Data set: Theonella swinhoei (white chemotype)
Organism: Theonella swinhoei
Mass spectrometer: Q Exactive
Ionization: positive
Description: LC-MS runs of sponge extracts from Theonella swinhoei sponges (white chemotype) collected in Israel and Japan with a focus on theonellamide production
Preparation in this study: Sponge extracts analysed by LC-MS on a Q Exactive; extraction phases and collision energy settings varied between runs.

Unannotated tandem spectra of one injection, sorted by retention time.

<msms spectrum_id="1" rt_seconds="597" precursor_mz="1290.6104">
<mass>496.3693 716.5184 831.4435 832.4456 833.4282 849.4551 850.4539 851.4393 912.4188 1089.6484</mass>
<height>6 6 82 31 10 100 42 24 6 7</height>
</msms>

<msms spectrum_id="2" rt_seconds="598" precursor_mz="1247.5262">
<mass>92.0921 107.8664 344.3260 346.8962 726.4139 727.4155 753.1439 804.4229 805.3972 862.4261 921.3342</mass>
<height>20 6 6 5 100 43 7 8 24 6 6</height>
</msms>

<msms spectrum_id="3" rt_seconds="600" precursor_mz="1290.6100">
<mass>92.0920 94.1272 95.0818 139.9234 207.0961 436.4918 472.1959 789.2072 817.4297 831.4455 832.4453 833.4276 849.4528 850.4594 851.4344 1166.8732</mass>
<height>30 5 5 5 6 6 6 6 6 91 26 23 100 38 19 7</height>
</msms>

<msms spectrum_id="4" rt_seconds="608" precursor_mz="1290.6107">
<mass>92.0844 168.9219 174.0293 255.8645 297.1767 333.8849 361.0260 615.7188 817.4227 831.4437 832.4501 833.4317 835.4272 849.4538 850.4708 851.4484 852.4521</mass>
<height>25 6 6 6 6 6 6 6 7 88 48 45 8 100 48 49 7</height>
</msms>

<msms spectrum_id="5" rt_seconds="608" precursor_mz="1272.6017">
<mass>166.0340 269.9679 363.0434 527.0151 831.4434 832.4475 833.4212 963.0450 1148.9009 1163.1747 1231.7831</mass>
<height>6 7 7 8 100 41 53 8 7 7 7</height>
</msms>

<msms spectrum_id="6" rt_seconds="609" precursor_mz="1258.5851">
<mass>92.0839 95.9314 97.9959 213.2542 246.2012 266.7943 670.8551 800.8255 817.4275 818.4332 819.4132</mass>
<height>26 4 5 5 6 6 7 6 100 59 68</height>
</msms>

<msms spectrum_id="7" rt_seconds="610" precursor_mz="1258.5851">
<mass>92.0914 127.0971 245.0562 726.4191 803.4091 817.4264 818.4377 819.4112 820.4136 821.4222 831.4457 835.4336 848.4028 849.4108 1192.4017</mass>
<height>20 3 3 16 28 48 38 100 31 26 5 6 4 4 4</height>
</msms>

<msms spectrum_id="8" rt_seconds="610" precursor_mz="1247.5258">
<mass>92.0843 101.8851 327.2259 434.2693 726.4167 727.4188 728.4236 803.4169 804.4181 805.4062 848.3987</mass>
<height>14 3 3 3 100 52 11 5 13 4 4</height>
</msms>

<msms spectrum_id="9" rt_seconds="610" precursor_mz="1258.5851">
<mass>105.0131 228.8511 255.8663 350.0344 472.5425 579.7080 640.6126 726.4137 760.3853 803.4127 817.4301 818.4305 819.4139 820.4096 831.4316</mass>
<height>4 4 4 4 4 4 4 15 5 8 100 61 87 23 6</height>
</msms>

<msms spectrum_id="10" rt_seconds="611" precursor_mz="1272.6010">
<mass>92.0925 252.8014 274.1418 276.1870 425.8604 817.4410 831.4439 832.4504 833.4293 834.4226 1175.7504</mass>
<height>11 5 5 6 6 14 99 62 100 26 6</height>
</msms>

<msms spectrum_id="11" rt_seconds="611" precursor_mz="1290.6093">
<mass>92.0919 209.8693 213.1857 462.1088 573.6804 620.3335 726.4210 831.4426 832.4487 833.4308 835.4376 849.4566 850.4536 851.4360</mass>
<height>26 5 5 5 4 5 6 100 42 34 9 81 49 30</height>
</msms>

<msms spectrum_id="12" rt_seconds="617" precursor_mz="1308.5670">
<mass>92.0843 105.0144 323.1294 371.0153 496.8011 639.5234 953.2537 1290.5594 1291.5623 1292.5492</mass>
<height>30 6 6 7 7 6 7 100 92 28</height>
</msms>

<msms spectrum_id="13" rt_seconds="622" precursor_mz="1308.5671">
<mass>128.0369 165.9868 258.0161 470.9440 471.0167 700.9237 791.0274 849.4473 973.0159 1290.5521 1291.5635 1292.5675 1308.5762</mass>
<height>5 6 5 7 6 6 7 8 7 100 66 19 12</height>
</msms>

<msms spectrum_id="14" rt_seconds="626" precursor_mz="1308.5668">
<mass>123.0734 705.2912 831.4385 849.4484 1224.0305 1290.2888 1290.5570 1291.5574 1292.5458</mass>
<height>4 7 18 10 6 7 100 86 25</height>
</msms>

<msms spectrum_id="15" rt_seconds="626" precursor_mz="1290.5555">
<mass>92.0916 104.1208 266.8510 268.9556 270.0355 418.7042 831.4463 992.4923 1290.5511</mass>
<height>37 6 7 6 7 7 44 8 100</height>
</msms>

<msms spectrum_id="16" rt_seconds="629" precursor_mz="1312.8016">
<mass>92.0843 113.0602 117.0909 131.0703 133.0856 134.0883 175.0957 177.1117 525.0226 817.4219 819.8014 1249.4437</mass>
<height>16 5 5 5 100 6 6 17 4 6 5 4</height>
</msms>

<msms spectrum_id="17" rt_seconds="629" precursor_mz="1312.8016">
<mass>92.0916 113.0595 117.0910 119.9467 131.0700 133.0858 134.0891 177.1115 234.2860 270.1264 292.1098 351.8758 384.1190 806.3096 817.4262 831.4344</mass>
<height>18 3 4 2 6 100 3 15 3 3 4 3 3 4 11 4</height>
</msms>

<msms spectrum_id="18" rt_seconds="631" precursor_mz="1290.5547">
<mass>92.0835 240.2591 341.9081 357.1221 417.4653 817.4308 831.4422 849.4038 970.0488 1290.5446</mass>
<height>14 6 5 4 5 5 29 7 5 100</height>
</msms>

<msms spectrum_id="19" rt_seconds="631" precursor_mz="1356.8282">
<mass>113.0599 117.0911 131.0703 133.0858 134.0890 177.1118 216.7551 236.0457 538.5178 817.4240 831.4440 833.4032 969.1648</mass>
<height>6 10 13 100 4 23 3 3 3 3 6 4 3</height>
</msms>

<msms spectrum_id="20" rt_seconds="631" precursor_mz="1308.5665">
<mass>92.0836 227.1111 564.1545 567.0120 831.4371 849.4587 1290.5562 1291.5535 1292.5454 1296.6906</mass>
<height>22 6 7 7 24 10 100 82 25 8</height>
</msms>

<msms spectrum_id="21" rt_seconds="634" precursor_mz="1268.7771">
<mass>89.0601 90.0636 92.0920 95.8707 117.0911 131.0698 133.0856 134.0889 177.1116 556.8945 831.4418 1122.2700</mass>
<height>100 7 15 3 5 7 76 5 13 3 5 4</height>
</msms>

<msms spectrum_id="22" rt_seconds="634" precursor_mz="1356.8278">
<mass>113.0598 117.0913 125.0260 131.0701 133.0856 134.0889 175.0963 177.1117 271.8269 328.1900 395.6956 525.2139 534.0779 772.7975 774.6104 831.4462 868.4615</mass>
<height>5 6 3 7 100 15 6 21 4 3 4 3 3 3 4 18 4</height>
</msms>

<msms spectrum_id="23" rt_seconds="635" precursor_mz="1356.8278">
<mass>113.0598 117.0913 131.0701 133.0857 134.0886 159.1010 175.0959 177.1119 536.2601 615.4305 817.4382 831.4390 832.4427 833.4243 834.4110 1141.7955</mass>
<height>7 7 12 100 3 2 6 20 2 2 3 7 3 3 2 2</height>
</msms>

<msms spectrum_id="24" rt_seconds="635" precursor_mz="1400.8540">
<mass>113.0598 117.0911 131.0702 133.0857 134.0892 159.1013 175.0963 177.1121 221.1383 567.0273 582.0764 817.4359 831.4468</mass>
<height>8 8 12 100 7 2 3 20 2 1 2 2 4</height>
</msms>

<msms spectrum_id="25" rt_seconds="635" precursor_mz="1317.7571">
<mass>92.0840 116.1476 129.8726 149.9722 196.8566 578.7792 870.6475 888.7349 918.4031 1111.2512 1272.4098 1317.7567</mass>
<height>6 2 2 2 2 2 2 2 2 2 2 100</height>
</msms>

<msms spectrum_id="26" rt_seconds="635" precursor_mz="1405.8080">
<mass>148.1514 161.8635 796.5795 831.4420 949.6106 1034.4324 1066.6945 1405.8120</mass>
<height>1 1 1 2 1 1 2 100</height>
</msms>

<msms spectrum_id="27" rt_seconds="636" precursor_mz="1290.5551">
<mass>139.1605 178.9923 284.1702 519.9320 566.2347 806.7007 831.4414 832.3649 849.4142 1143.1210 1254.6387 1290.5553</mass>
<height>4 4 5 4 5 5 16 5 5 6 5 100</height>
</msms>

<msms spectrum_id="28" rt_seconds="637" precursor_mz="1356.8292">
<mass>113.0595 117.0907 131.0699 133.0857 134.0890 135.9316 175.0963 177.1123 180.2346 259.9319 315.0399 817.4333 831.4413 832.4309 944.5231 1196.6415</mass>
<height>3 9 15 100 4 2 10 17 2 2 2 3 4 3 3 3</height>
</msms>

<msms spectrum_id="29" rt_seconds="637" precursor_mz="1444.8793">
<mass>113.0597 115.0750 117.0909 131.0702 133.0857 134.0888 159.1019 175.0958 177.1117 204.9889 831.4489 884.9000 1062.4666 1127.3351 1343.9498</mass>
<height>3 3 8 11 100 4 2 7 17 2 3 2 2 2 2</height>
</msms>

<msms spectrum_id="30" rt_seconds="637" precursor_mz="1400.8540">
<mass>113.0596 117.0913 131.0702 133.0856 134.0891 175.0965 177.1120 341.9258 371.0814 384.9048 657.4275 831.4381</mass>
<height>4 5 20 100 12 3 15 3 3 3 4 3</height>
</msms>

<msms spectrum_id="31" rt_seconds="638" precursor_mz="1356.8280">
<mass>113.0597 117.0907 131.0699 133.0858 134.0890 177.1116 209.1870 310.8609 310.9915 483.2800 817.4119 831.4431 832.4493 918.3970</mass>
<height>7 6 16 100 17 20 5 4 4 4 6 14 7 4</height>
</msms>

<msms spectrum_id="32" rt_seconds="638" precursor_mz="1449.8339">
<mass>133.0858 198.0548 253.0927 371.7058 546.6922 555.7989 768.3423 883.9059 975.2581 1019.0436 1449.8358</mass>
<height>2 2 2 2 2 2 2 2 2 2 100</height>
</msms>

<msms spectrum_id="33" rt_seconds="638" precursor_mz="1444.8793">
<mass>113.0599 117.0910 131.0698 133.0856 134.0893 175.0971 177.1115 264.7686 269.7273 470.4370 485.8001 703.2277 711.9465 739.1027 817.4301 831.4432</mass>
<height>4 12 18 100 11 10 20 3 2 3 3 3 3 3 4 4</height>
</msms>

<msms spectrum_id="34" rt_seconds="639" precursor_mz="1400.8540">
<mass>113.0597 117.0908 131.0700 133.0857 134.0894 161.1172 175.0961 177.1116 203.0406 221.1373 333.1400 366.1328 478.8566 518.6547 817.4287 875.4676 1179.6621 1314.7592</mass>
<height>8 8 16 100 3 2 8 22 1 2 2 2 2 2 3 2 2 2</height>
</msms>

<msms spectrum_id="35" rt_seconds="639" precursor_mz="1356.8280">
<mass>96.9306 113.0596 115.0760 117.0912 121.8630 131.0698 133.0857 134.0890 175.0964 177.1119 324.1340 523.0510 752.4659 817.4294 831.4537 847.4250 861.4179 905.8249 1054.7927 1090.5060</mass>
<height>2 7 2 6 2 13 100 4 7 24 2 2 2 3 3 2 2 2 2 2</height>
</msms>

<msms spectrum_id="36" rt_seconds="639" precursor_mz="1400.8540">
<mass>100.9028 113.0597 117.0910 131.0701 133.0857 134.0885 157.0838 175.0953 177.1119 178.1154 275.3071 339.3025 831.4426 833.4263 1368.9618</mass>
<height>2 8 8 14 100 5 2 3 19 2 2 2 4 3 3</height>
</msms>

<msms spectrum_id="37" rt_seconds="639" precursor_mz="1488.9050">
<mass>113.0599 117.0908 131.0702 133.0858 134.0889 159.1009 162.0477 175.0963 177.1114 306.8597 833.4168</mass>
<height>7 10 16 100 2 2 1 8 21 2 2</height>
</msms>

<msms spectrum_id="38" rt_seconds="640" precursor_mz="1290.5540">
<mass>92.0840 215.7755 284.1702 405.3334 529.8105 620.6149 806.3292 817.4236 818.4290 831.4440 832.3894 834.4170 835.4324 848.3999 848.8904 849.3950 850.4189 1127.4955 1290.5537</mass>
<height>8 2 3 2 3 3 3 3 4 5 3 4 6 4 10 5 3 5 100</height>
</msms>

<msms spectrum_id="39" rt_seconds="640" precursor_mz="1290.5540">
<mass>92.0919 103.1304 116.9514 127.0371 127.0974 210.9409 271.0097 325.9366 396.0478 515.5723 548.2305 635.1281 705.2993 732.7960 817.4231 833.3839 835.4219 836.4466 841.3803 848.8953 849.4011 867.9217 1127.4717 1290.5522</mass>
<height>19 3 3 3 3 3 4 4 4 4 7 4 4 4 6 5 5 5 6 5 17 4 5 100</height>
</msms>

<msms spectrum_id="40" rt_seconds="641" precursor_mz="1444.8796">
<mass>113.0596 115.0756 117.0400 117.0911 119.1350 131.0703 133.0857 134.0891 175.0960 177.1118 192.8975 199.0353 255.9754 297.2003 344.3725 553.2227 559.2228 831.4398 937.7473 1104.3320 1214.4125</mass>
<height>8 2 2 9 2 13 100 7 4 19 2 2 2 2 2 2 2 2 2 2 2</height>
</msms>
